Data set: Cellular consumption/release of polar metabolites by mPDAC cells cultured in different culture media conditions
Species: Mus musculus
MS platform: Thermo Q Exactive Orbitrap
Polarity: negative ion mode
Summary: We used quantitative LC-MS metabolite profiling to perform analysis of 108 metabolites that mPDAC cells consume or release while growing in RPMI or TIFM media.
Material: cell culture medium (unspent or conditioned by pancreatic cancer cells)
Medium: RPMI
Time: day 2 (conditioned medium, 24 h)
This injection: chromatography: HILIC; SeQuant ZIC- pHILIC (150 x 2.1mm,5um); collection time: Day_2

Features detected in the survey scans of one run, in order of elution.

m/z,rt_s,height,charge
499.153,185,3.1e4,-
76.971,186,1.1e5,-
351.863,186,2.0e4,-
75.001,187,2.3e4,-
75.007,188,6.4e4,-
138.021,188,2.1e4,-
140.979,190,1.9e4,-
197.105,191,1.2e5,-
188.988,192,6.4e4,-
115.005,192,3.5e4,-
94.985,192,3.5e4,-
167.059,192,2.6e4,-
125.902,192,2.1e4,-
638.074,194,2.8e4,-
553.804,196,2.2e4,-
440.876,196,2.2e4,-
523.379,196,2.0e4,-
86.000,197,4.5e4,-
104.004,197,2.5e4,-
98.950,197,2.2e4,-
197.960,198,3.3e4,-
159.521,199,3.6e4,-
133.925,201,2.8e4,-
115.922,202,3.5e4,-
75.000,202,3.3e4,-
424.031,202,3.1e4,-
75.019,202,2.4e4,-
132.924,203,2.2e5,-
380.908,203,3.5e4,-
106.004,203,1.9e4,-
242.963,204,3.2e4,-
140.979,204,2.0e4,-
76.971,205,1.1e5,-
293.178,205,7.3e4,1
75.015,205,5.4e4,-
392.292,205,3.6e4,-
116.960,205,2.0e4,-
336.330,207,4.2e4,-
130.932,207,2.9e4,-
206.951,207,2.4e4,-
